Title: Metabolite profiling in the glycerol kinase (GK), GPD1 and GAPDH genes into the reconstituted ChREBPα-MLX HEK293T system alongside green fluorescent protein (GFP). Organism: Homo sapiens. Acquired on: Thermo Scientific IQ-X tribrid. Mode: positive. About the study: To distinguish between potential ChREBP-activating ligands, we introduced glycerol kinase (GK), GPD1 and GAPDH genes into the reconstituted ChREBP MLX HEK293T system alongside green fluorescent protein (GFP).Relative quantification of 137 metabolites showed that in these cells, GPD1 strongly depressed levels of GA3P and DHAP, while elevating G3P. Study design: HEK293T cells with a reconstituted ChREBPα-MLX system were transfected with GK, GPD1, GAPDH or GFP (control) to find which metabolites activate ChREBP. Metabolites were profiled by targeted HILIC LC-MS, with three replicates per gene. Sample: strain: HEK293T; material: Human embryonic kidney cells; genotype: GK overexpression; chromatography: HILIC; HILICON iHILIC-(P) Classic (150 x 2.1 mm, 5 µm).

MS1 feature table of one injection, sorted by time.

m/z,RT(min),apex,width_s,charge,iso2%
274.140,2.77,3.0e5,8,-,-
247.167,2.77,2.8e5,20,1,-
242.114,2.77,2.8e5,20,-,-
226.082,2.77,2.6e5,25,-,-
188.092,2.77,2.3e5,11,-,-
241.059,2.77,2.2e5,8,-,-
225.085,2.77,2.1e5,9,-,-
357.214,2.77,2.1e5,8,-,-
260.161,2.77,1.8e5,8,-,-
312.192,2.77,1.8e5,20,1,-
171.077,2.77,1.7e5,8,-,-
247.111,2.77,1.6e5,8,-,-
185.092,2.77,1.6e5,9,-,-
100.076,2.77,1.6e5,18,-,-
100.112,2.77,1.6e5,81,-,-
226.180,2.77,1.6e5,9,-,-
142.086,2.77,1.3e5,23,-,-
460.358,2.77,1.2e5,8,1,-
312.096,2.77,1.2e5,8,-,-
366.214,2.77,1.2e5,8,-,-
166.098,2.77,1.2e5,56,-,-
88.022,2.77,1.1e5,28,-,-
187.127,2.77,1.1e5,189,-,-
266.056,2.77,1.1e5,28,-,-
300.156,2.77,9.5e4,12,-,-
250.082,2.77,9.0e4,68,-,-
160.097,2.77,8.9e4,23,-,-
286.140,2.77,8.5e4,33,-,-
182.048,2.77,8.2e4,22,-,-
219.080,2.77,8.1e4,11,-,-
182.191,2.77,8.1e4,63,-,-
306.264,2.77,7.9e4,33,-,-
332.244,2.77,7.6e4,26,-,-
141.066,2.77,7.4e4,15,-,-
277.101,2.77,7.0e4,42,-,-
236.095,2.77,6.9e4,17,-,-
217.082,2.77,6.8e4,29,-,-
186.076,2.77,6.6e4,17,-,-
156.102,2.77,6.4e4,20,-,-
302.150,2.77,6.2e4,15,-,-
205.064,2.77,6.0e4,15,-,-
238.108,2.77,5.9e4,8,-,-
296.030,2.77,5.9e4,9,-,-
144.102,2.77,5.8e4,12,-,-
184.061,2.77,5.7e4,14,-,-
247.129,2.77,5.3e4,12,-,-
230.104,2.77,5.1e4,11,-,-
280.056,2.77,5.0e4,15,-,-
193.002,2.77,4.9e4,37,-,-
421.174,2.77,4.2e4,8,-,-
143.118,2.77,4.2e4,9,-,-
304.151,2.77,4.0e4,22,-,-
210.113,2.77,3.7e4,8,-,-
313.177,2.77,3.5e4,28,-,-
195.087,2.77,3.5e4,45,-,-
220.128,2.80,4.0e5,15,-,-
98.071,2.80,1.7e5,9,-,-
269.161,2.80,1.1e5,9,-,-
126.055,2.80,6.4e4,17,-,-
227.103,2.80,4.2e4,31,-,-
120.081,2.80,3.3e4,15,-,-
322.138,2.80,3.1e4,15,-,-
196.078,2.82,2.4e5,12,-,-
152.074,2.82,1.0e5,9,-,-
212.103,2.82,6.5e4,11,-,-
134.081,2.82,5.7e4,11,-,-
138.055,2.82,5.0e4,17,-,-
256.118,2.82,3.3e4,22,-,-
193.098,2.82,3.3e4,11,-,-
134.060,2.85,2.8e5,9,-,-
346.145,2.85,2.7e5,9,-,-
169.498,2.85,6.8e4,11,-,-
170.668,2.85,6.5e4,9,-,-
195.082,2.85,5.5e4,12,-,-
396.182,2.87,5.6e5,11,-,-
447.215,2.87,3.6e5,17,-,-
170.098,2.87,1.5e5,9,-,-
470.214,2.87,1.2e5,18,-,-
274.055,2.87,1.1e5,12,-,-
243.117,2.87,9.5e4,62,-,-
170.108,2.87,7.7e4,8,-,-
140.082,2.87,5.8e4,26,-,-
158.096,2.87,5.7e4,18,-,-
223.108,2.87,5.3e4,14,-,-
145.134,2.87,4.7e4,15,-,-
452.396,2.87,4.7e4,14,-,-
264.145,2.87,4.5e4,22,-,-
499.167,2.87,4.3e4,11,-,-
316.151,2.87,3.9e4,20,-,-
109.076,2.87,3.5e4,28,-,-
512.416,2.87,3.5e4,33,-,-
250.094,2.92,3.2e5,9,-,-
324.092,2.92,2.0e5,32,-,-
272.161,2.92,7.8e4,32,-,-
446.219,2.92,7.7e4,18,-,-
282.120,2.92,4.8e4,18,-,-
373.209,2.92,4.2e4,32,-,-
193.109,2.92,4.2e4,11,-,-
221.135,2.92,4.1e4,14,-,-
242.175,2.92,3.7e4,20,-,-
215.158,2.92,3.6e4,12,-,-
228.123,2.92,3.2e4,34,-,-
194.118,2.95,2.0e5,65,-,-
263.096,2.95,2.0e5,12,1,-
124.076,2.95,1.2e5,14,-,-
448.219,2.95,4.9e4,55,-,-
228.196,2.95,3.7e4,36,-,-
149.082,2.95,3.6e4,8,-,-
152.107,2.95,3.3e4,17,-,-
132.066,2.97,1.8e5,42,1,-
139.915,2.97,5.3e4,17,-,-
218.067,2.97,4.7e4,9,-,-
99.055,3.00,2.4e5,31,-,-
323.096,3.00,5.3e4,30,-,-
153.066,3.05,3.5e4,29,-,-
176.038,3.08,4.0e5,39,1,-
86.060,3.08,3.6e5,29,-,-
148.097,3.08,1.3e5,12,-,-
230.104,3.08,4.7e4,53,-,-
362.048,3.08,4.7e4,30,-,-
193.002,3.08,4.1e4,77,-,-
98.024,3.08,3.4e4,21,-,-
112.039,3.10,4.6e4,9,-,-
172.043,3.10,3.4e4,57,-,-
113.071,3.13,6.3e4,14,-,-
216.123,3.15,7.0e4,15,-,-
208.133,3.15,6.3e4,15,-,-
175.080,3.15,4.3e4,24,-,-
170.093,3.15,4.1e4,48,-,-
137.046,3.18,3.6e5,13,1,-
246.115,3.18,8.7e4,50,-,-
321.060,3.18,6.5e4,13,-,-
258.170,3.20,1.5e5,23,1,-
144.138,3.23,3.5e4,10,-,-
74.060,3.27,8.9e4,19,-,-
83.060,3.30,3.7e5,27,-,-
302.197,3.30,5.4e4,28,-,-
246.155,3.32,2.0e5,19,-,-
304.212,3.32,8.9e4,25,1,-
110.060,3.32,7.1e4,10,-,-
154.061,3.32,6.7e4,13,-,-
286.104,3.32,4.3e4,10,-,-
206.118,3.37,5.8e5,15,1,-
272.186,3.37,2.6e5,19,1,-
153.058,3.37,3.1e4,7,-,-
182.056,3.40,7.3e4,49,-,-
90.055,3.42,5.1e5,6,-,-
187.097,3.42,8.3e4,19,-,-
242.106,3.42,3.3e4,15,-,-
246.185,3.45,2.3e5,21,1,-
151.062,3.45,2.0e5,12,-,-
283.104,3.45,1.0e5,13,-,-
220.128,3.47,4.4e5,34,-,-
246.151,3.47,6.2e4,13,-,-
470.200,3.47,4.4e4,28,-,-
246.198,3.47,4.2e4,15,-,-
230.085,3.49,2.7e5,12,1,-
246.158,3.52,1.6e5,13,-,-
260.072,3.52,4.9e4,46,-,-
298.140,3.52,3.2e4,60,-,-
318.136,3.54,5.9e5,46,1,-
251.078,3.54,4.1e5,12,1,-
83.060,3.54,3.4e5,15,1,-
184.097,3.54,3.0e5,53,-,-
137.046,3.54,2.7e5,12,-,-
469.197,3.54,1.9e5,35,-,-
436.230,3.54,1.5e5,26,1,-
152.071,3.54,1.3e5,12,-,-
289.034,3.54,1.3e5,12,-,-
224.128,3.54,1.1e5,19,-,-
352.106,3.54,5.9e4,20,-,-
98.024,3.54,4.9e4,28,-,-
290.269,3.54,3.8e4,57,-,-
378.074,3.54,3.5e4,29,-,-
262.074,3.54,3.3e4,35,-,-
150.113,3.57,6.3e5,9,1,-
221.116,3.57,2.6e5,61,-,-
485.171,3.57,2.3e5,31,1,-
99.055,3.57,2.0e5,10,-,-
317.140,3.57,1.6e5,46,-,-
355.096,3.57,9.3e4,37,-,-
273.060,3.57,6.2e4,12,-,-
280.056,3.57,5.7e4,37,-,-
296.030,3.57,4.5e4,29,-,-
261.121,3.57,3.9e4,31,-,-
123.964,3.57,3.8e4,66,-,-
219.260,3.57,3.3e4,38,-,-
129.102,3.57,3.0e4,25,-,-
220.105,3.59,4.5e5,32,-,-
356.092,3.59,4.0e5,35,1,8
125.071,3.59,2.2e5,25,-,-
220.098,3.59,9.8e4,37,-,-
461.211,3.59,9.8e4,38,1,-
484.175,3.59,6.5e4,25,-,-
126.091,3.59,3.1e4,13,-,-
243.104,3.62,3.5e5,44,1,-
172.097,3.62,3.3e5,10,1,-
312.131,3.62,3.1e5,16,1,-
340.118,3.62,2.2e5,35,1,-
220.134,3.62,1.7e5,35,-,-
